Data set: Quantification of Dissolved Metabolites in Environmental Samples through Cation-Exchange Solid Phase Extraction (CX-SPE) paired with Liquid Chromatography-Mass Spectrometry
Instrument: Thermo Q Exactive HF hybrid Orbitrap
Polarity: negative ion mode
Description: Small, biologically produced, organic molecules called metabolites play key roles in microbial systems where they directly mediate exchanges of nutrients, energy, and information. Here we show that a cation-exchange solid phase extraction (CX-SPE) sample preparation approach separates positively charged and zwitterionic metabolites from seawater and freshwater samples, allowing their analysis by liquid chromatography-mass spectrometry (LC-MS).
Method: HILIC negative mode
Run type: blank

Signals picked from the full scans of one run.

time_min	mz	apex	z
5.43	109.051	1.1e5	-
5.43	107.037	1.1e5	-
5.43	79.029	9.4e4	-
5.43	172.121	9.1e4	-
5.43	98.035	8.1e4	-
5.43	117.019	7.1e4	-
5.43	199.007	6.3e4	-
5.43	241.084	5.5e4	-
5.43	99.055	5.0e4	-
5.43	152.071	5.0e4	-
5.43	165.041	4.6e4	-
5.43	193.073	4.0e4	-
5.43	183.004	3.9e4	-
5.45	228.034	1.2e5	-
5.46	187.007	2.9e5	-
5.46	132.867	9.6e4	-
5.46	212.132	6.4e4	-
5.46	260.130	5.3e4	-
5.48	164.082	6.9e4	-
5.48	196.025	5.3e4	-
5.49	123.067	2.0e5	-
5.49	149.046	1.8e5	-
5.49	160.062	1.1e5	-
5.49	228.089	8.1e4	-
5.49	165.078	7.5e4	-
5.49	95.060	6.9e4	-
5.49	199.073	6.6e4	-
5.49	146.046	6.2e4	-
5.49	108.044	5.8e4	-
5.49	179.057	5.3e4	-
5.49	126.904	4.4e4	-
5.51	196.064	9.8e4	-
5.51	100.003	4.1e4	-
5.52	229.018	6.5e4	-
5.52	157.086	4.7e4	-
5.52	444.199	4.3e4	-
5.54	161.035	2.8e5	-
5.54	116.928	2.1e5	-
5.54	258.921	5.6e4	-
5.54	94.963	4.5e4	-
5.54	99.044	4.3e4	-
5.54	258.044	4.3e4	-
5.54	269.249	3.9e4	-
5.56	214.081	2.2e5	-
5.57	134.020	2.0e5	-
5.59	127.075	4.2e4	-
5.60	144.056	1.2e5	-
5.62	221.154	5.5e4	-
5.62	100.003	4.9e4	-
5.63	198.954	4.0e4	-
5.65	114.935	3.2e5	-
5.65	61.017	1.0e5	-
5.65	171.102	6.3e4	-
5.65	113.060	5.0e4	-
5.65	171.831	4.1e4	-
5.68	188.035	7.1e4	-
5.68	139.965	6.3e4	-
5.68	78.973	4.8e4	-
5.68	326.188	4.7e4	-
5.68	176.094	4.4e4	-
5.68	172.142	4.2e4	-
5.68	228.205	4.1e4	-
5.70	186.078	3.0e5	-
5.70	150.067	3.0e5	-
5.70	159.067	2.9e5	-
5.70	66.009	2.8e5	-
5.70	175.062	2.2e5	-
5.70	96.056	2.1e5	-
5.70	177.078	2.1e5	-
5.70	135.067	2.0e5	-
5.70	93.008	1.9e5	-
5.70	108.056	1.9e5	-
5.70	146.072	1.8e5	-
5.70	162.067	1.8e5	-
5.70	144.056	1.8e5	-
5.70	172.062	1.7e5	-
5.70	123.067	1.7e5	-
5.70	116.024	1.6e5	-
5.70	189.078	1.5e5	-
5.70	162.078	1.5e5	-
5.70	89.013	1.4e5	-
5.70	161.083	1.3e5	-
5.70	202.073	1.2e5	-
5.70	174.078	1.2e5	-
5.70	161.046	1.1e5	-
5.70	225.089	1.1e5	-
5.70	200.094	1.1e5	-
5.70	160.062	9.6e4	-
5.70	201.078	9.1e4	-
5.70	133.040	9.0e4	-
5.70	216.089	9.0e4	-
5.70	228.089	8.8e4	-
5.70	135.030	8.2e4	-
5.70	204.089	7.8e4	-
5.70	158.072	7.3e4	-
5.70	203.093	7.3e4	-
5.70	142.040	7.0e4	-
5.70	134.059	6.1e4	-
5.70	243.100	6.0e4	-
5.70	200.057	5.9e4	-
5.70	140.046	5.5e4	-
5.70	176.082	5.3e4	-
5.70	199.074	5.2e4	-
5.70	411.091	5.2e4	-
5.70	242.105	5.1e4	-
5.70	201.089	5.1e4	-
5.70	149.082	5.1e4	-
5.70	170.046	4.8e4	-
5.70	125.071	4.6e4	-
5.70	230.105	4.6e4	-
5.70	176.057	4.5e4	-
5.70	215.093	4.3e4	-
5.70	215.105	4.2e4	-
5.70	255.100	4.2e4	-
5.70	90.027	3.9e4	-
5.71	90.009	2.9e5	-
5.71	149.046	1.8e5	-
5.71	198.078	1.6e5	-
5.71	190.073	1.1e5	-
5.71	244.029	7.0e4	-
5.71	164.082	7.0e4	-
5.71	265.148	6.8e4	-
5.71	137.046	5.7e4	-
5.71	211.074	5.6e4	-
5.71	151.062	5.5e4	-
5.71	147.031	5.4e4	-
5.71	227.105	4.6e4	-
5.71	61.036	4.5e4	-
5.71	189.089	4.5e4	-
5.73	221.984	1.3e5	-
5.73	187.073	5.3e4	-
5.73	162.959	4.5e4	-
5.74	202.991	8.2e4	-
5.74	146.024	7.6e4	-
5.74	263.917	4.6e4	-
5.76	121.040	1.6e5	-
5.76	197.083	4.5e4	-
5.76	94.004	4.4e4	-
5.78	201.998	2.4e5	-
5.78	61.003	6.4e4	-
5.79	202.006	4.8e4	-
5.79	136.003	4.8e4	-
5.79	185.154	4.1e4	-
5.82	238.128	7.4e4	-
5.82	133.065	6.3e4	-
5.84	136.991	1.0e5	-
5.84	119.034	6.7e4	-
5.85	169.833	7.6e4	-
5.85	120.044	5.5e4	-
5.89	112.039	6.8e4	-
5.89	227.170	5.8e4	-
5.89	93.017	5.6e4	-
5.89	187.098	5.4e4	-
5.89	82.960	5.0e4	-
5.89	205.050	4.1e4	-
5.90	90.009	3.1e5	-
5.90	108.056	2.6e5	-
5.90	175.062	2.4e5	-
5.90	162.067	2.4e5	-
5.90	177.078	2.3e5	-
5.90	173.083	2.1e5	-
5.90	135.067	2.1e5	-
5.90	198.078	2.0e5	-
5.90	149.046	2.0e5	-
5.90	210.059	1.9e5	-
5.90	162.078	1.9e5	-
5.90	161.083	1.7e5	-
5.90	108.019	1.7e5	-
5.90	174.078	1.7e5	-
5.90	97.040	1.7e5	-
5.90	202.073	1.6e5	-
5.90	115.014	1.6e5	-
5.90	161.046	1.4e5	-
5.90	200.094	1.3e5	-
5.90	69.008	1.3e5	-
5.90	146.035	1.2e5	-
5.90	76.987	1.2e5	-
5.90	216.089	1.2e5	-
5.90	133.040	1.1e5	-
5.90	111.019	1.1e5	-
5.90	188.057	8.7e4	-
5.90	98.035	8.4e4	-
5.90	134.059	8.2e4	-
5.90	165.077	8.0e4	-
5.90	115.029	7.9e4	-
5.90	61.027	7.9e4	-
5.90	110.071	7.7e4	-
5.90	239.105	7.3e4	-
5.90	127.050	6.9e4	-
5.90	212.017	6.7e4	-
5.90	150.030	5.1e4	-
5.90	140.046	5.0e4	-
5.90	179.057	4.7e4	-
5.90	241.218	4.7e4	-
5.90	170.046	4.0e4	-
5.92	123.067	3.1e5	-
5.92	95.024	3.0e5	-
5.92	111.055	2.9e5	-
5.92	96.056	2.7e5	-
5.92	138.066	2.5e5	-
5.92	146.072	2.3e5	-
5.92	65.997	2.3e5	-
5.92	134.071	2.2e5	-
5.92	121.040	2.0e5	-
5.92	67.029	1.6e5	-
5.92	160.062	1.6e5	-
5.92	104.024	1.4e5	-
5.92	190.073	1.4e5	-
5.92	94.040	1.3e5	-
5.92	135.056	1.2e5	-
5.92	148.062	1.1e5	-
5.92	84.019	1.0e5	-
5.92	158.046	9.8e4	-
5.92	188.094	9.4e4	-
5.92	151.062	8.9e4	-
5.92	191.093	8.4e4	-
5.92	152.046	8.1e4	-
5.92	79.029	8.0e4	-
5.92	139.051	8.0e4	-
5.92	117.045	7.2e4	-
5.92	176.057	6.9e4	-
5.92	211.074	6.0e4	-
5.92	178.073	5.6e4	-
5.92	112.051	5.6e4	-
5.92	191.057	5.6e4	-
5.92	154.061	4.2e4	-
5.92	94.004	4.2e4	-
5.93	191.009	1.1e5	-
5.93	197.999	4.1e4	-
5.95	153.981	8.8e4	-
5.95	137.046	6.7e4	-
5.95	122.054	5.1e4	-
5.95	76.003	4.4e4	-
5.96	167.001	1.0e5	-
5.98	155.946	6.1e4	-
6.00	144.056	2.7e5	-
6.00	189.078	2.4e5	-
6.00	172.062	2.4e5	-
6.00	116.024	2.2e5	-
6.00	89.013	1.9e5	-
6.00	119.060	1.7e5	-
6.00	225.089	1.6e5	-
6.00	210.078	1.4e5	-
6.00	164.082	1.3e5	-
6.00	158.072	1.3e5	-
6.00	119.024	1.2e5	-
6.00	174.067	1.0e5	-
6.00	142.040	1.0e5	-
6.00	228.089	9.6e4	-
6.00	133.059	9.5e4	-
6.00	155.035	8.5e4	-
6.00	203.093	8.1e4	-
6.00	187.073	7.6e4	-
6.00	230.105	7.4e4	-
6.00	176.082	7.1e4	-
6.00	134.864	7.0e4	-
6.00	212.019	6.8e4	-
6.00	199.062	6.7e4	-
6.00	159.030	5.1e4	-
6.00	149.083	5.0e4	-
6.00	205.073	4.8e4	-
6.00	218.105	4.8e4	-
6.00	175.098	4.8e4	-
6.00	225.077	4.7e4	-
6.00	93.018	4.6e4	-
6.00	119.043	4.4e4	-
6.00	151.051	4.2e4	-
6.01	167.053	1.3e5	-
6.01	137.024	8.1e4	-
6.01	285.271	3.9e4	-
6.03	93.008	1.9e5	-
6.03	160.051	1.3e5	-
6.03	183.067	1.2e5	-
6.03	201.078	1.1e5	-
6.03	156.056	1.1e5	-
6.03	204.089	9.6e4	-
6.03	237.090	8.8e4	-
6.03	229.063	7.4e4	-
6.03	120.019	6.9e4	-
6.03	199.073	6.6e4	-
6.03	201.089	6.2e4	-
6.03	165.019	5.9e4	-
6.03	146.046	5.9e4	-
6.03	227.105	5.7e4	-
6.03	176.094	5.5e4	-
6.03	148.070	4.3e4	-
6.03	229.084	4.1e4	-
6.03	257.116	3.9e4	-
6.04	79.956	2.2e5	-
6.04	185.083	1.5e5	-
6.04	226.018	1.1e5	-
6.04	162.959	4.7e4	-
6.04	168.030	4.0e4	-
6.06	164.035	3.1e5	-
6.06	61.003	6.5e4	-
6.06	94.962	4.7e4	-
6.07	115.075	1.8e5	-
6.07	215.129	7.1e4	-
6.07	312.012	6.0e4	-
6.07	219.008	5.0e4	-
6.07	228.030	4.9e4	-
6.07	215.997	4.2e4	-
6.07	288.910	4.0e4	-
6.09	141.000	1.4e5	-
6.09	120.045	9.3e4	-
6.11	61.017	8.0e4	-
6.11	227.166	6.5e4	-
6.11	107.060	6.3e4	-
6.12	135.056	1.0e5	-
6.12	151.051	4.2e4	-
6.12	242.104	4.1e4	-
6.14	160.051	9.9e4	-
6.14	147.030	5.2e4	-
6.14	255.100	4.5e4	-
6.15	61.996	2.8e5	-
6.15	196.065	1.1e5	-
6.15	312.172	4.2e4	-
6.15	124.001	3.9e4	-
6.17	147.067	2.9e5	-
6.17	186.078	2.8e5	-
6.17	66.009	2.4e5	-
6.17	107.024	2.3e5	-
6.17	90.009	2.3e5	-
6.17	135.067	1.9e5	-
6.17	93.008	1.8e5	-
6.17	162.078	1.7e5	-
6.17	108.019	1.6e5	-
6.17	107.037	1.1e5	-
6.17	225.089	1.0e5	-
6.17	146.035	8.7e4	-
6.17	160.062	8.4e4	-
6.17	224.093	7.5e4	-
6.17	243.100	7.0e4	-
6.17	117.019	6.9e4	-
6.17	71.013	6.6e4	-
6.17	199.987	5.8e4	-
6.17	193.073	5.2e4	-
6.17	229.084	4.8e4	-
6.17	241.085	4.6e4	-
6.17	117.045	4.1e4	-
6.18	159.067	2.6e5	-
6.18	172.062	1.8e5	-
6.18	198.078	1.6e5	-
6.18	144.056	1.6e5	-
6.18	183.067	8.6e4	-
6.18	188.057	7.7e4	-
6.18	151.062	6.8e4	-
6.18	61.027	5.6e4	-
6.18	227.105	5.4e4	-
6.18	155.035	5.3e4	-
6.18	237.090	4.9e4	-
6.18	179.057	4.6e4	-
6.18	265.157	4.4e4	-
6.18	125.071	4.2e4	-
6.25	254.013	1.4e5	-
6.25	248.054	1.1e5	-
6.25	257.240	4.4e4	-
6.25	243.088	4.2e4	-
6.26	223.018	1.2e5	-
6.26	194.906	8.2e4	-
6.26	200.173	5.4e4	-
6.26	78.973	4.8e4	-
6.28	254.104	3.9e4	-
6.29	114.935	3.0e5	-
6.29	214.081	2.4e5	-
6.29	328.156	4.9e4	-
6.29	379.138	4.7e4	-
6.31	141.001	1.3e5	-
6.31	145.983	4.4e4	-
6.33	117.055	8.9e4	-
6.33	174.954	7.6e4	-
6.33	126.030	4.9e4	-
6.33	239.093	4.7e4	-
6.34	211.277	6.0e4	-
6.34	227.162	4.8e4	-
6.34	130.050	4.1e4	-
6.36	232.925	1.3e5	-
6.36	69.008	7.5e4	-
6.36	84.019	6.2e4	-
6.36	104.024	5.6e4	-
6.36	79.029	5.1e4	-
6.36	189.089	4.6e4	-
6.37	81.045	3.2e5	-
6.37	123.067	1.1e5	-
6.37	109.051	7.8e4	-
6.37	194.940	6.5e4	-
6.37	160.062	6.4e4	-
6.37	93.045	5.7e4	-
6.37	229.026	5.6e4	-
6.37	176.082	4.0e4	-
6.39	355.098	1.4e5	-
6.39	226.108	1.3e5	-
6.39	122.071	4.0e4	-
6.40	122.035	2.3e5	-
6.40	108.019	1.3e5	-
6.40	224.013	1.1e5	-
6.40	188.939	6.4e4	-
6.40	226.010	5.3e4	-
6.40	227.105	5.2e4	-
6.40	137.046	4.7e4	-
